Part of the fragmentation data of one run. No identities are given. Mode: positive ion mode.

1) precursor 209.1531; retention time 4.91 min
≤ 5 %	139.0237
5–25 %	109.1417, 122.9061, 133.0804, 135.0367, 147.0199, 150.1087, 163.0905, 165.2009, 167.1760
25–60 %	151.0630, 153.0029, 181.1632
> 60 %	191.1519

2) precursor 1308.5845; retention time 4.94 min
25–60 %	345.1736, 431.1806, 517.1498, 603.2950, 670.6865, 689.3461, 775.5295, 843.3781
> 60 %	326.9905, 412.9798, 499.1614, 585.0912, 671.3869, 757.1578

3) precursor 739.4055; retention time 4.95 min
5–25 %	581.3448, 619.3533, 637.3932, 653.3821, 655.3834, 665.3862, 681.5431, 683.3995, 703.4144, 720.4894, 722.4194
25–60 %	599.3005
> 60 %	671.3996, 721.4630

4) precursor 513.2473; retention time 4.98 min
≤ 5 %	161.0172, 299.0815, 317.1650, 445.2654, 469.3305
5–25 %	147.0334, 153.0154, 171.0029, 313.0999, 331.1151, 335.1513, 477.2976
25–60 %	349.1237
> 60 %	495.2575

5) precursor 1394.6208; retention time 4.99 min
25–60 %	345.1906, 431.1284, 603.3885, 670.5887, 689.5220, 757.3826, 843.3190, 1376.9232
> 60 %	327.0275, 413.0313, 499.0186, 517.2898, 585.1755, 671.3342

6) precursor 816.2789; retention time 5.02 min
≤ 5 %	680.6141
5–25 %	291.0473, 381.1277, 426.3870, 517.1208, 545.1641, 562.2064, 653.2352, 681.2258, 798.4150
25–60 %	399.1302, 427.1168
> 60 %	309.0385, 563.1704

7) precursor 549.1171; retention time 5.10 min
≤ 5 %	400.0932, 521.1214
5–25 %	521.2543
> 60 %	549.1173

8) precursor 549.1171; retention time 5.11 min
≤ 5 %	464.5056
5–25 %	447.3106, 461.2429, 481.2968, 485.2570, 489.3168, 491.4299, 493.2301, 503.3105, 513.3946, 521.3365, 532.3563
25–60 %	530.3374
> 60 %	531.2983

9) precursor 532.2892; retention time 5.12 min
≤ 5 %	444.2700
5–25 %	290.2137, 368.1639, 448.2987, 462.2658, 464.2493, 472.2591, 496.2994, 497.3000, 498.3421, 513.4030
25–60 %	480.3230, 515.2233
> 60 %	514.3286

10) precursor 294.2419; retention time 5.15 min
≤ 5 %	156.0659, 161.0701, 175.1099, 217.1420, 231.1723, 258.2442
5–25 %	179.0933, 241.1489
25–60 %	196.1235, 259.1661
> 60 %	276.1916, 277.1441

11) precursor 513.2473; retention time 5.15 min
≤ 5 %	147.0794, 153.0295, 171.0727, 313.2471, 317.1583, 439.1874, 469.3540, 494.3912
5–25 %	331.1395, 335.1707, 445.2510, 477.3371
25–60 %	349.1249
> 60 %	495.2887

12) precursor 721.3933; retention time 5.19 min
≤ 5 %	563.3176, 635.4437, 677.4291, 704.4432
5–25 %	569.2912, 619.3365, 637.3012, 685.4533, 693.4872, 702.6172
> 60 %	581.3069, 653.3170, 665.3340, 703.4318

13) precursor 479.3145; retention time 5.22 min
≤ 5 %	341.2244, 343.2607, 405.3168, 433.3620, 451.3466, 460.5037, 462.3809
5–25 %	357.1654, 377.2627, 395.2868, 421.2760, 423.2712, 443.3063
> 60 %	461.3316

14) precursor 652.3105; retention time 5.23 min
≤ 5 %	465.8870, 547.3199
5–25 %	407.0788, 633.3497, 634.4053, 635.3012
25–60 %	309.0452, 378.9983, 449.1746, 467.1395, 477.1916, 495.1239, 537.1210
> 60 %	565.1212

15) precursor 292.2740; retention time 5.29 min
≤ 5 %	118.1059, 247.2148, 274.2922
5–25 %	122.0139, 123.0791, 242.1926, 244.2397
25–60 %	273.2028
> 60 %	243.1835

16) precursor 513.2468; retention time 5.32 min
≤ 5 %	331.1852, 445.2596, 485.3076, 494.3911
5–25 %	147.0511, 153.0242, 171.0527, 299.2010, 317.1339, 442.2884, 477.3395
25–60 %	335.1601, 349.1601
> 60 %	495.2852

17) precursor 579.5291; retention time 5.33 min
≤ 5 %	551.3989
5–25 %	290.2200, 291.2643, 477.3114, 493.3259, 495.3244, 511.3163, 519.3112, 521.3224, 523.3873, 543.3271, 544.3880, 562.3579
> 60 %	561.3663

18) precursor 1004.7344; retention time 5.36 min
5–25 %	662.4789, 705.4515, 891.6487, 892.5859, 968.7556, 969.6409, 973.6810, 976.6893, 977.8571
25–60 %	290.2837, 972.6969, 987.6231, 1004.7344
> 60 %	986.6179

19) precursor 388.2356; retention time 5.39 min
≤ 5 %	310.2158, 326.2056, 340.1904, 344.1927
5–25 %	159.9720, 370.2285
25–60 %	328.1803
> 60 %	219.9522

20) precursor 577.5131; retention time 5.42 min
≤ 5 %	95.0852, 107.0849, 109.1007, 133.1006, 514.2560, 521.2546, 524.2427, 559.3417
5–25 %	147.0436, 309.1842, 401.1960
25–60 %	288.2525
> 60 %	290.2683, 542.2524

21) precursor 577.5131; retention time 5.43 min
≤ 5 %	509.2954, 521.2651, 541.3774
5–25 %	288.2465, 542.2728, 559.3338, 560.2769
> 60 %	290.2082

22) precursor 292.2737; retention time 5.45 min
≤ 5 %	123.0436, 247.1757, 274.1662
5–25 %	122.0112, 244.2439
25–60 %	273.2195
> 60 %	243.2136

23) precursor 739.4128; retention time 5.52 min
5–25 %	363.1653, 394.1793, 465.2595, 547.3096, 595.2743, 671.3679, 683.3820, 720.5238
25–60 %	493.2605, 592.3763, 694.3406
> 60 %	640.3495, 711.4229, 721.3936

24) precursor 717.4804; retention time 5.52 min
5–25 %	490.3332, 553.4791, 558.4640, 602.3984, 617.4691, 618.4444, 698.5052
25–60 %	671.5692, 672.4990, 699.4219
> 60 %	603.4291, 604.4098, 688.4675, 689.4918

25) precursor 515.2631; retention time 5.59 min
≤ 5 %	429.2220, 447.2555, 469.3640, 496.5922
5–25 %	335.1332, 351.1512, 353.1072, 479.2707
25–60 %	497.2853
> 60 %	258.1614

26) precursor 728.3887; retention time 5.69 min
25–60 %	340.2136, 346.1072, 459.2078, 465.2943, 488.2400, 536.3283, 558.2556, 601.2714, 683.3114
> 60 %	439.3163, 629.3512, 657.3342, 700.4488, 710.4415

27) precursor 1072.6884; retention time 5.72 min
≤ 5 %	592.4294, 625.3923, 907.7912, 1055.6255
25–60 %	643.4145, 1054.7310
> 60 %	661.4374

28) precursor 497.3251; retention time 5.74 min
5–25 %	123.1164, 161.0594, 377.2458, 423.2525
25–60 %	135.1164, 147.0801, 343.1898, 355.1897, 395.2575, 411.2515
> 60 %	109.1008, 461.3047, 479.3147, 497.3281

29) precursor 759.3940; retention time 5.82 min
≤ 5 %	230.1182, 230.2478
5–25 %	202.1226, 396.1799, 495.2480
25–60 %	248.1277, 467.2533
> 60 %	220.1330

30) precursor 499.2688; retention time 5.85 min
≤ 5 %	153.0153, 413.2421, 443.2939, 453.3225
5–25 %	147.0344, 299.1212, 317.2399, 365.1374, 431.2720, 463.3172, 482.3687
25–60 %	133.0281, 335.1566
> 60 %	481.3037

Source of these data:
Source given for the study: soil microbial community
Acquired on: LTQ Orbitrap Velos Pro
Run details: time: 10 min after wet-up; method: LC-MS/MS positive mode, reversed-phase lipidomics; treatment: rewetting with water to 19% gravimetric water; material: arid grassland soil
Project: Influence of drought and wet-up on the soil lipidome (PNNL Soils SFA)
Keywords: soil lipidomics, drought, wet-up
